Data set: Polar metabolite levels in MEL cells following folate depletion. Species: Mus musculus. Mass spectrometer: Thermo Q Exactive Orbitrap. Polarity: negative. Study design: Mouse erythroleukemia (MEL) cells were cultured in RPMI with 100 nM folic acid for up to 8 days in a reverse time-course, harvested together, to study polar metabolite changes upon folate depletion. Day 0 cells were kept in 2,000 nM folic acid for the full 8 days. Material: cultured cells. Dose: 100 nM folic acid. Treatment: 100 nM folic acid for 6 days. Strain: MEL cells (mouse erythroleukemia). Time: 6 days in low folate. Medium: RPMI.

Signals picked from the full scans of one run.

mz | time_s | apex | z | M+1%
450.790 | 1181 | 1.1e5 | - | -
220.945 | 1181 | 9.0e4 | - | -
548.747 | 1181 | 7.1e4 | - | -
588.703 | 1181 | 6.1e4 | - | -
456.778 | 1181 | 5.4e4 | - | -
256.237 | 1181 | 5.1e4 | - | -
506.756 | 1181 | 4.7e4 | - | -
306.869 | 1181 | 4.0e4 | - | -
388.853 | 1181 | 3.9e4 | - | -
830.585 | 1181 | 3.7e4 | - | -
112.999 | 1181 | 2.7e4 | - | -
464.765 | 1182 | 4.7e5 | - | -
128.036 | 1182 | 3.0e5 | - | -
161.958 | 1182 | 1.5e5 | - | -
384.817 | 1182 | 1.5e5 | - | -
586.704 | 1182 | 1.3e5 | - | -
404.827 | 1182 | 1.1e5 | - | -
426.810 | 1182 | 7.5e4 | - | -
158.951 | 1182 | 6.6e4 | - | -
114.020 | 1182 | 4.2e4 | - | -
269.881 | 1182 | 3.7e4 | - | -
138.056 | 1182 | 3.0e4 | - | -
404.842 | 1182 | 3.0e4 | - | -
222.912 | 1182 | 2.7e4 | - | -
137.025 | 1182 | 2.4e4 | - | -
442.784 | 1184 | 1.5e5 | - | -
116.954 | 1184 | 1.4e5 | - | -
520.732 | 1184 | 1.3e5 | - | -
602.679 | 1184 | 1.3e5 | - | -
466.763 | 1184 | 1.2e5 | - | -
244.932 | 1184 | 1.1e5 | - | -
564.723 | 1184 | 9.6e4 | - | -
604.677 | 1184 | 6.8e4 | - | -
302.891 | 1184 | 6.1e4 | - | -
198.963 | 1184 | 4.7e4 | - | -
358.858 | 1184 | 4.5e4 | - | -
278.879 | 1184 | 4.2e4 | - | -
566.721 | 1184 | 4.1e4 | - | -
324.857 | 1184 | 4.0e4 | - | -
112.963 | 1184 | 3.0e4 | - | -
